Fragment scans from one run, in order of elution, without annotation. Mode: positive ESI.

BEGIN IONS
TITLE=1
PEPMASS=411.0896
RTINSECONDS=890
168.045 1
247.085 1
276.935 1
301.089 1
312.953 2
321.271 1
351.151 1
353.409 2
354.694 1
372.219 1
386.090 2
400.197 1
408.735 1
411.094 100
END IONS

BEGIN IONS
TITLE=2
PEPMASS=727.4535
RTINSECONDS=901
171.059 3
211.061 3
215.087 3
259.168 3
288.923 4
318.108 3
399.207 3
453.947 3
490.805 4
571.987 3
581.715 4
589.494 3
659.805 3
727.457 100
END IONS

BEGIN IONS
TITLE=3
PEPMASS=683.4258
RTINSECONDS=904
158.962 2
201.106 3
285.213 2
289.153 2
296.068 3
310.924 2
401.249 3
408.289 3
423.468 2
605.915 2
607.808 2
611.115 2
681.389 2
683.431 100
END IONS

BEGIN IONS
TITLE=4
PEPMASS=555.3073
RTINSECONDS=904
215.125 6
243.137 9
271.195 6
277.170 7
352.168 6
447.907 6
457.311 7
494.103 6
501.822 6
509.305 7
550.654 8
552.354 16
553.357 12
555.310 100
END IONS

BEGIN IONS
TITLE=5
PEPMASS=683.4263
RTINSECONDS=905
133.082 3
199.095 2
202.917 2
253.189 2
421.758 2
556.814 2
558.313 3
571.706 2
595.176 2
597.316 3
614.722 2
659.722 2
680.605 3
683.432 100
END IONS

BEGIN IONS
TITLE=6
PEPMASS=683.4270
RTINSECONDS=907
226.949 3
287.139 3
308.791 4
369.260 3
516.821 4
521.819 3
532.944 3
567.052 3
580.180 4
593.909 3
678.638 3
679.591 3
681.576 3
683.431 100
END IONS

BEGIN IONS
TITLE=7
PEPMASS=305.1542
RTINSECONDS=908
83.934 6
130.860 6
149.024 11
168.040 5
220.959 5
226.904 5
246.848 5
263.118 6
263.906 5
287.936 7
305.158 100
END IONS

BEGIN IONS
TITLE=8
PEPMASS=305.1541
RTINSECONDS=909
88.010 6
121.040 8
125.036 10
149.026 8
172.857 7
183.001 8
214.212 7
231.157 6
239.169 6
246.091 6
263.897 6
277.157 6
278.893 7
305.156 100
END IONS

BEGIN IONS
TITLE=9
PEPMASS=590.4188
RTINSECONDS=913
147.080 73
163.110 67
199.096 84
247.202 60
252.891 73
260.891 60
291.248 66
302.150 61
338.945 98
447.262 100
515.816 61
571.239 78
573.382 84
573.426 72
END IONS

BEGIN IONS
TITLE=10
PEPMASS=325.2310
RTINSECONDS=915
113.920 5
117.075 5
174.027 5
177.115 5
185.186 4
196.003 7
218.143 5
265.107 5
267.257 6
304.289 5
309.277 5
320.391 6
323.252 12
325.233 100
END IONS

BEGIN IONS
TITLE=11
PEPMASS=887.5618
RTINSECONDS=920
145.053 4
294.939 4
299.259 4
387.274 5
427.237 5
437.309 4
543.574 5
579.869 4
637.386 4
760.024 4
767.306 4
885.142 4
885.561 5
887.569 100
END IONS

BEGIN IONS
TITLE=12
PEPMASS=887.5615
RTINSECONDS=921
158.965 6
315.189 4
362.916 4
415.268 4
564.737 3
577.106 4
618.890 4
629.286 4
656.165 4
749.694 4
854.048 3
883.503 6
884.568 4
887.565 100
END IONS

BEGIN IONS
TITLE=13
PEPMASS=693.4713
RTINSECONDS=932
137.131 11
218.116 8
226.955 13
269.866 9
331.845 10
333.741 10
351.187 8
388.350 8
430.906 9
461.236 8
552.492 9
579.461 8
689.536 8
693.476 100
END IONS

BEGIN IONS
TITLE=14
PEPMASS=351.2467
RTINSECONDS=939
48.060 2
56.958 2
125.981 2
133.098 2
139.999 2
184.017 2
191.985 2
216.069 2
233.754 2
333.268 2
341.769 2
344.006 2
349.178 33
351.249 100
END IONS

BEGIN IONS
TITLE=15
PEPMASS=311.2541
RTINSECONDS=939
79.968 8
111.122 11
135.118 9
148.069 10
182.863 10
195.170 9
219.208 9
223.192 11
250.195 10
264.204 13
294.173 9
309.203 8
309.214 15
311.257 100
END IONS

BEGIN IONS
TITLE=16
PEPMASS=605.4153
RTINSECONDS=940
123.114 9
124.008 8
177.130 6
194.045 7
207.175 9
265.143 7
334.231 9
352.245 10
398.395 8
450.176 7
527.083 7
554.951 7
563.200 8
605.421 100
END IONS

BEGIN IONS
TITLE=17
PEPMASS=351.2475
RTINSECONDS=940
165.160 1
196.035 1
199.006 1
201.055 1
201.897 1
227.131 1
243.211 1
304.257 1
309.854 1
316.112 1
344.290 2
349.179 20
349.234 2
351.249 100
END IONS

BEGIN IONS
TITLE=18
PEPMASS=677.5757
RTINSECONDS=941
115.088 5
176.992 4
225.150 4
227.059 4
349.178 5
350.400 5
351.196 7
351.247 100
352.255 19
353.255 4
373.107 4
379.919 4
395.322 7
677.583 12
END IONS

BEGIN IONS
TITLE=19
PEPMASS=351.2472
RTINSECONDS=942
160.805 3
181.190 3
226.954 3
237.159 3
245.080 3
274.291 5
287.318 3
290.882 5
295.291 4
304.268 3
309.228 4
315.871 3
349.182 34
351.250 100
END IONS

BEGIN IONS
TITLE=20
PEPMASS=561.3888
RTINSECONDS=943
217.091 63
334.297 65
397.213 63
461.257 75
524.204 71
544.428 63
547.409 65
549.968 88
554.200 62
558.590 100
558.750 77
559.338 68
559.409 75
559.818 65
END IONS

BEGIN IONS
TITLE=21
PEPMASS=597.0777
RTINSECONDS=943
171.153 8
232.139 10
239.954 10
266.178 7
299.255 8
351.251 9
430.915 8
581.360 8
593.614 7
594.261 7
594.836 10
595.357 12
595.393 8
597.084 100
END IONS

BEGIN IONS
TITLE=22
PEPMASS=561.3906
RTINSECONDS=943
93.055 84
133.085 65
159.063 84
233.216 68
280.234 70
312.098 70
350.825 68
373.896 84
387.288 87
429.120 92
451.846 83
492.906 70
533.427 63
559.360 100
END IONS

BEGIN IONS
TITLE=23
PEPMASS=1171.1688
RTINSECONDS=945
296.870 3
311.250 12
340.421 3
426.949 3
483.456 3
498.885 3
526.463 4
575.664 3
597.081 100
598.083 29
599.084 6
601.100 3
903.552 4
1171.164 4
END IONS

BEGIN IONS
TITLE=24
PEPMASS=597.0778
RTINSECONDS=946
125.000 3
226.946 3
232.126 3
283.008 6
298.996 3
312.270 3
372.869 3
382.730 3
461.262 3
473.940 3
578.130 3
590.678 3
595.307 3
597.082 100
END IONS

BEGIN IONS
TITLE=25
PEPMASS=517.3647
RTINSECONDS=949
195.231 4
216.157 4
285.187 4
364.109 5
390.247 4
394.461 5
402.323 4
419.734 5
440.742 4
461.253 4
476.814 4
479.019 4
499.294 4
517.367 100
END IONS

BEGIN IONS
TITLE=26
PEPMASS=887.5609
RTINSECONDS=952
95.084 1
317.337 1
331.142 1
340.178 1
387.267 1
388.261 1
571.307 2
646.346 1
731.591 1
762.110 1
822.681 1
854.309 1
874.550 1
887.568 100
END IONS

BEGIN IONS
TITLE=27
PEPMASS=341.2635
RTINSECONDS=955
97.996 6
144.091 5
149.135 5
167.066 7
211.892 4
227.886 5
301.079 5
313.168 5
322.318 5
327.208 6
338.334 5
339.248 7
339.342 11
341.266 100
END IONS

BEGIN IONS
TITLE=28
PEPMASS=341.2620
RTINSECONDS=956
106.089 6
122.059 7
149.018 6
149.130 6
161.101 5
225.778 5
253.215 5
290.292 6
302.947 7
303.276 7
304.991 6
338.344 7
339.313 5
341.266 100
END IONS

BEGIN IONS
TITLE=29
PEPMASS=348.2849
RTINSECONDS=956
103.933 82
111.118 100
151.100 98
309.208 86
END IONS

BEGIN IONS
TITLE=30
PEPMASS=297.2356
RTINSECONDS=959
158.963 14
175.970 6
179.182 7
185.836 7
220.085 9
226.953 7
233.223 9
239.159 8
255.182 7
263.238 7
275.259 7
281.241 7
295.195 10
297.239 100
END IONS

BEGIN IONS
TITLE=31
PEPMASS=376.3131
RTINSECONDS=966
163.077 59
226.946 61
238.996 57
247.017 57
286.998 50
290.143 57
307.263 61
315.172 51
315.974 100
318.257 56
374.339 60
END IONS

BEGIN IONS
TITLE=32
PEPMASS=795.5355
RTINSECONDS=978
253.915 7
268.955 7
320.861 8
377.256 6
473.923 7
476.262 7
483.394 6
592.882 7
656.486 7
656.981 8
668.309 8
719.220 7
793.675 9
795.540 100
END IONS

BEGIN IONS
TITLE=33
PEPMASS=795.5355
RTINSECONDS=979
158.970 6
177.165 7
198.009 6
244.160 7
255.217 6
270.973 6
351.217 6
355.284 6
443.228 6
456.838 6
510.781 7
630.511 6
793.702 6
795.544 100
END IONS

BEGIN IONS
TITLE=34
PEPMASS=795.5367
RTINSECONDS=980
146.984 5
161.020 6
321.907 5
361.258 7
431.932 5
514.086 6
565.438 5
592.809 5
641.483 6
653.466 5
660.767 5
703.138 8
727.421 7
795.542 100
END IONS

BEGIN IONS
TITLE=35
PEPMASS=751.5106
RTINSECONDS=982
129.989 8
158.963 6
176.966 6
226.942 7
227.954 6
262.234 7
340.310 6
356.733 6
470.502 7
487.969 6
615.245 6
619.781 6
748.931 6
751.515 100
END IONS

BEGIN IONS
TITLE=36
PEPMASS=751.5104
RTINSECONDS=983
155.104 3
226.951 3
340.079 3
434.144 3
551.801 3
597.899 3
615.000 3
619.222 3
668.309 3
683.439 3
709.968 3
749.478 3
749.847 3
751.517 100
END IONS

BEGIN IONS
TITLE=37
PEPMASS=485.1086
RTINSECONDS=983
142.114 8
281.943 9
313.267 7
313.290 6
378.885 6
388.185 7
396.440 8
437.351 6
464.246 7
482.303 7
482.371 9
482.791 7
483.276 10
485.111 100
END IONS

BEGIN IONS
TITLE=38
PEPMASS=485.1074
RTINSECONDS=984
173.085 3
257.240 2
296.075 3
297.831 2
313.259 2
316.335 2
361.678 2
413.842 2
431.427 2
450.257 2
455.513 2
462.738 2
483.383 2
485.112 100
END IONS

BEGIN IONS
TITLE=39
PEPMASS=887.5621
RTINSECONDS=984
265.967 4
283.023 3
362.927 4
403.278 3
409.134 4
474.990 4
538.002 4
725.505 4
751.472 6
817.797 3
835.324 3
867.778 4
885.605 3
887.571 100
END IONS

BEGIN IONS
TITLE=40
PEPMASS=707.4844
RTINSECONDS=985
140.975 13
145.953 12
230.114 13
294.281 11
300.263 14
369.265 16
370.245 15
387.277 27
388.281 16
389.276 13
481.056 11
563.505 13
564.510 15
707.492 100
END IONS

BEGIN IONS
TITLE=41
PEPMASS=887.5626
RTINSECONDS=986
158.973 4
226.951 7
243.951 4
408.913 4
529.798 4
591.947 4
636.332 4
649.838 4
726.616 5
751.609 4
780.930 4
806.086 4
859.356 4
887.571 100
END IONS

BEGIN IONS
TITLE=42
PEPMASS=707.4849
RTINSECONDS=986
145.047 5
184.082 4
286.850 4
338.781 4
355.283 4
369.260 8
387.276 8
563.502 8
564.501 6
565.484 4
636.909 4
686.523 4
705.642 4
707.490 100
END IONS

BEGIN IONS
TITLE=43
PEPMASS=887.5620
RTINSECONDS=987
229.146 4
239.819 5
278.970 4
282.956 5
371.203 4
374.959 5
377.144 4
515.321 4
571.298 5
667.996 4
690.973 4
761.200 5
869.785 4
887.573 100
END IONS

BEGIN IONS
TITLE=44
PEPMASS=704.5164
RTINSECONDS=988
67.012 23
83.056 21
145.047 29
225.213 29
226.950 25
238.910 21
317.276 31
369.271 56
387.271 100
388.278 34
430.906 32
435.759 22
563.500 36
564.505 45
END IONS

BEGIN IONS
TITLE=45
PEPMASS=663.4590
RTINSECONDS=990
115.084 3
178.176 2
213.116 2
320.266 2
320.993 2
374.297 4
518.438 2
590.572 3
603.132 2
633.848 2
659.569 2
661.337 2
661.943 2
663.464 100
END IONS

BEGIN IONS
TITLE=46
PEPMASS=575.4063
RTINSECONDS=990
102.072 12
136.086 11
159.040 8
188.043 11
215.134 10
221.196 11
263.241 8
289.143 8
295.178 7
371.164 10
371.893 8
561.511 8
573.396 18
575.412 100
END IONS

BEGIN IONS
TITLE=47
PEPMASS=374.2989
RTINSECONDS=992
106.048 6
177.128 5
207.178 8
251.131 5
262.892 8
277.002 8
307.170 5
309.197 12
318.200 6
335.124 6
355.302 6
362.197 6
372.274 5
374.302 100
END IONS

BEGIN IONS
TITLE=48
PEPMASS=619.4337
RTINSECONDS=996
124.965 1
316.310 1
374.300 1
474.417 1
497.716 1
551.356 1
565.442 1
566.844 1
574.871 1
612.489 1
614.338 1
616.491 1
617.505 1
619.437 100
END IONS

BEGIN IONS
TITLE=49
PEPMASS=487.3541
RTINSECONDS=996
127.090 6
170.144 6
179.080 4
191.911 5
217.112 5
257.170 5
282.946 4
313.267 6
315.320 4
431.274 5
485.101 5
485.243 4
487.359 100
END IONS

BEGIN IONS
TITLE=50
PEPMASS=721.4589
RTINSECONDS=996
58.978 54
175.951 57
176.141 60
200.949 54
217.100 65
227.144 54
251.015 58
374.300 100
549.446 51
587.418 66
625.836 57
660.470 53
718.521 73
719.440 70
END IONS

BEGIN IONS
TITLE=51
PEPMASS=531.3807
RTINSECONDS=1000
139.138 2
146.114 2
158.965 2
161.065 2
226.952 2
258.131 2
433.517 2
439.693 2
450.303 2
488.175 3
502.541 2
516.332 2
529.364 3
531.385 100
END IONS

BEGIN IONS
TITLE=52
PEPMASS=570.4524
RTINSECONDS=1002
198.973 44
226.941 83
288.933 65
311.247 61
312.259 44
315.288 50
316.310 76
368.848 45
371.228 51
439.280 49
526.572 45
530.356 48
553.438 100
567.350 48
END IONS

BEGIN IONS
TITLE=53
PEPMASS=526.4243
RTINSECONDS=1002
111.112 74
173.106 78
235.135 63
285.176 60
298.907 69
325.882 59
327.208 65
359.274 66
381.100 75
447.359 69
479.895 60
509.407 100
510.412 65
526.421 81
END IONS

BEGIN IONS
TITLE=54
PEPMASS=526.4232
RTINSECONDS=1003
133.101 42
137.094 35
177.109 39
221.133 39
272.275 35
308.896 34
327.192 33
354.319 40
469.259 35
509.403 89
510.410 51
512.112 52
520.656 44
526.424 100
END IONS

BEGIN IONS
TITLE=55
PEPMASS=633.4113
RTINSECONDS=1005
158.961 13
197.980 9
208.193 10
226.953 12
252.866 9
270.976 9
362.915 13
383.856 9
430.913 12
616.576 9
629.396 13
630.565 12
631.490 16
633.418 100
END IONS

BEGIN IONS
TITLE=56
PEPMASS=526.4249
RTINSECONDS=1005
133.080 68
177.104 67
187.005 59
226.949 78
272.173 72
320.890 61
327.357 57
353.327 65
427.303 59
486.019 75
508.412 71
509.398 100
524.268 58
524.336 65
END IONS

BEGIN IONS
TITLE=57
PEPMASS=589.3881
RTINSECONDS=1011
132.968 6
178.992 6
311.252 15
311.298 6
333.308 6
335.219 6
420.260 6
498.081 6
543.373 6
548.360 6
555.850 7
585.543 6
586.507 6
589.391 100
END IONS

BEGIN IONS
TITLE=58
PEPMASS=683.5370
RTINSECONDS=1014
122.948 2
226.218 2
275.979 2
285.126 2
351.023 2
351.873 2
353.266 100
354.183 2
354.270 24
355.274 10
356.272 3
519.816 2
END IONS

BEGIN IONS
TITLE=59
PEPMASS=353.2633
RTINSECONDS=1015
199.102 1
201.041 2
221.160 1
266.252 1
267.204 1
268.935 1
286.836 2
287.949 1
296.948 2
305.000 2
330.360 1
334.191 1
350.176 3
353.265 100
END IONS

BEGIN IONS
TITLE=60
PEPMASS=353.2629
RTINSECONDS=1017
111.030 2
123.118 1
137.133 1
163.145 2
170.105 1
226.961 1
241.789 2
245.118 1
305.251 2
311.141 2
338.335 2
342.134 2
351.176 3
353.265 100
END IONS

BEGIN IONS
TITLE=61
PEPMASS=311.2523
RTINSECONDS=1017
60.900 4
138.964 5
139.959 4
153.167 3
170.879 3
205.965 3
221.151 3
224.112 3
245.096 3
294.894 3
301.981 3
309.124 6
309.200 6
311.254 100
END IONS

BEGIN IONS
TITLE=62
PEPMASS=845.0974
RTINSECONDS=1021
186.075 7
226.944 7
298.917 7
299.193 8
397.225 8
515.402 7
527.039 7
571.148 9
572.183 7
686.564 8
704.807 10
722.774 7
736.559 7
845.110 100
END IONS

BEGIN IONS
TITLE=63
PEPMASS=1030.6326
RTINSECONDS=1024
156.989 6
222.141 7
226.948 9
266.968 5
430.907 5
455.157 5
458.006 5
504.829 6
544.383 5
654.418 5
819.084 6
961.185 7
991.152 5
1030.643 100
END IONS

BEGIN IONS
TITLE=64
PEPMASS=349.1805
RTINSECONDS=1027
107.087 7
109.099 10
124.903 15
149.132 11
183.114 10
194.995 8
236.936 9
242.725 8
283.174 10
317.278 10
335.286 11
335.317 10
349.183 100
END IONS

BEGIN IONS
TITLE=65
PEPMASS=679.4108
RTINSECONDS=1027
175.039 4
301.173 6
315.172 4
397.098 3
451.766 5
509.328 3
538.302 3
545.358 4
548.789 4
634.500 3
677.441 9
677.568 5
677.635 3
679.419 100
END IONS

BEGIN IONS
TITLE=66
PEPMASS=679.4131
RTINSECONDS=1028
146.116 3
219.170 2
226.946 3
302.178 2
573.459 2
590.117 2
606.049 2
642.693 2
675.987 2
677.317 2
677.407 4
677.588 3
677.892 2
679.418 100
END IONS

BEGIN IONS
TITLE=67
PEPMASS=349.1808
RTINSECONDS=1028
83.037 8
142.133 9
150.096 7
162.021 7
216.061 8
255.306 7
264.081 6
281.074 6
290.153 6
311.142 7
335.296 6
349.183 100
END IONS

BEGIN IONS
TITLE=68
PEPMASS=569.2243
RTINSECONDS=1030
125.930 9
158.963 11
209.090 10
226.952 13
284.723 8
292.204 10
294.943 10
298.356 8
327.235 7
362.928 20
432.896 9
435.878 7
567.189 8
569.226 100
END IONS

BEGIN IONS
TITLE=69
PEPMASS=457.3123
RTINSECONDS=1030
107.083 10
175.065 8
184.890 18
190.021 8
225.073 7
280.150 9
286.051 11
312.900 8
393.208 10
401.182 11
403.221 9
419.057 9
455.423 8
457.310 100
END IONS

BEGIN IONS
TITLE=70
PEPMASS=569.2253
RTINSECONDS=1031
217.001 7
280.184 7
304.893 7
311.255 7
347.927 11
362.930 8
363.921 7
373.188 7
420.313 9
436.186 8
526.494 10
536.866 7
567.371 12
569.228 100
END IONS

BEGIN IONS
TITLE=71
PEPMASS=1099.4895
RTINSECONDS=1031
226.952 5
275.153 3
360.426 4
435.235 3
437.238 3
482.484 4
512.684 4
547.959 3
569.228 100
570.229 47
571.233 19
572.240 5
573.233 3
764.442 5
END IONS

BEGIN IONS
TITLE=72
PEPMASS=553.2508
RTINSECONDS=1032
221.107 2
225.231 2
226.934 2
353.271 2
362.940 2
419.178 5
499.912 2
520.288 2
528.497 2
546.911 2
547.964 2
551.369 2
551.618 2
553.256 100
END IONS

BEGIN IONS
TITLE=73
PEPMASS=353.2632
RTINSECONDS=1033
115.059 6
167.115 8
236.113 14
253.015 6
253.129 7
262.266 7
264.136 7
286.186 7
287.189 7
315.158 7
319.148 6
324.151 6
351.189 13
353.265 100
END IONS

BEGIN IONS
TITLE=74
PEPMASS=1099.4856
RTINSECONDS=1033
158.963 5
175.189 6
226.742 6
226.952 10
281.926 6
423.932 7
525.468 7
568.936 7
569.229 100
570.229 45
571.231 16
573.219 6
652.423 8
767.295 6
END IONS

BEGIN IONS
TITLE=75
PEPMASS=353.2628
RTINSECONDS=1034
139.824 3
174.139 4
226.949 3
252.138 3
263.157 3
265.188 3
287.121 6
299.361 4
303.141 6
304.195 3
312.179 3
319.159 4
324.140 7
353.266 100
END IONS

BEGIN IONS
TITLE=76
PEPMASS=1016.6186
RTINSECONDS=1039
53.945 6
221.151 7
226.952 10
265.966 11
308.955 7
362.925 12
376.320 6
603.537 7
634.555 6
878.622 8
879.460 6
917.545 6
1013.918 7
1016.625 100
END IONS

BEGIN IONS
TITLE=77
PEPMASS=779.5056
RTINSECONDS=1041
158.965 8
177.170 9
226.957 8
301.110 12
302.133 9
356.248 9
429.837 8
441.287 10
498.902 11
507.116 8
719.059 9
777.117 14
777.519 9
779.508 100
END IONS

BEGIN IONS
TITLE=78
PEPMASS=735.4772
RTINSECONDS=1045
197.977 8
226.936 8
226.956 13
247.267 8
252.246 8
354.391 9
498.898 8
507.026 9
578.479 11
594.302 8
705.382 9
714.312 8
731.428 9
735.484 100
END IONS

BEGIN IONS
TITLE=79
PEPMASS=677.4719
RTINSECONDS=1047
116.076 9
177.104 9
197.116 8
226.952 12
244.150 9
287.200 7
325.215 7
366.901 7
431.303 8
612.356 8
673.391 8
675.408 9
675.444 9
677.479 100
END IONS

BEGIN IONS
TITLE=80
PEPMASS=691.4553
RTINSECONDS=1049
123.118 9
148.979 9
226.943 8
270.971 8
331.041 9
384.387 7
420.897 14
605.211 7
639.342 7
682.034 8
687.450 8
688.498 9
688.563 9
691.456 100
END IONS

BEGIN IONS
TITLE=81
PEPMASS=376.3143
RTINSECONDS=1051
155.085 3
156.175 3
158.963 3
180.169 3
193.157 3
222.049 3
230.274 4
233.092 4
243.939 3
253.189 3
277.330 3
290.817 3
334.763 3
376.318 100
END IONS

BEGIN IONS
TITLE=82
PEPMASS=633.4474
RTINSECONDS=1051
173.017 9
185.053 9
214.160 8
226.948 17
302.715 12
375.252 8
380.277 9
380.320 11
391.329 8
430.918 11
437.780 8
631.350 15
631.460 11
633.453 100
END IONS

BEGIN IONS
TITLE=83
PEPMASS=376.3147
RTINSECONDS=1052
145.934 4
149.023 3
158.958 4
171.904 3
200.808 3
200.974 3
235.068 4
251.826 3
259.037 4
309.971 3
311.996 3
333.192 3
361.264 4
376.318 100
END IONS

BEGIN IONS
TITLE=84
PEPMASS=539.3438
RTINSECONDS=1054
197.975 6
216.974 5
265.953 6
301.801 6
318.697 5
381.283 5
392.258 6
409.299 6
441.290 13
442.306 5
451.220 5
470.329 6
536.620 6
539.348 100
END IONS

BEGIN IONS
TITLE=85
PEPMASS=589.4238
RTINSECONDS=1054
129.987 6
173.077 16
197.969 6
226.961 6
263.147 7
279.136 6
304.792 6
376.317 6
381.298 8
522.006 6
542.415 6
585.519 6
587.472 6
589.428 100
END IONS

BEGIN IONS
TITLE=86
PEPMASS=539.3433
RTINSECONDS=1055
199.122 9
265.957 8
299.268 9
300.316 7
314.264 7
341.225 7
409.281 13
431.894 9
437.280 7
441.300 7
451.490 8
537.583 12
537.789 8
539.348 100
END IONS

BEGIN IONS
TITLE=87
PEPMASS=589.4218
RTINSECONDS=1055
146.933 6
173.078 12
200.943 6
254.124 7
347.782 6
384.086 7
397.205 7
456.848 8
462.866 7
525.271 7
554.862 9
584.849 6
587.562 7
589.424 100
END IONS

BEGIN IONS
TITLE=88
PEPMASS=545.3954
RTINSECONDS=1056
129.980 5
173.077 11
261.104 5
298.728 5
350.654 4
375.757 4
434.048 4
441.310 4
511.369 4
511.815 5
516.454 4
543.292 4
543.400 7
545.402 100
END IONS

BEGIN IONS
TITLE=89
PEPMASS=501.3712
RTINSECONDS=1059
200.951 4
226.950 14
230.933 4
274.140 5
306.734 4
351.142 5
362.921 5
389.779 4
409.964 5
436.103 4
441.285 5
469.462 4
499.334 5
501.373 100
END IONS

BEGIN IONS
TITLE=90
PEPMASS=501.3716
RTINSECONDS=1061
104.879 4
158.965 4
175.999 4
225.094 5
226.954 7
370.735 5
430.909 5
441.284 8
462.669 4
482.021 4
483.342 5
495.814 4
499.372 7
501.374 100
END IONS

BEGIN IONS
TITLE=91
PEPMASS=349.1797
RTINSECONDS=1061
122.960 5
181.797 4
193.148 5
201.169 4
209.007 4
244.290 5
247.173 4
295.110 4
299.062 4
311.132 6
312.763 6
347.163 5
347.245 12
349.183 100
END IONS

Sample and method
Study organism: Microbial and fungal isolates from lichen
Mass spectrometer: maXis
Material: agar culture extract
Study: Lichen isolates
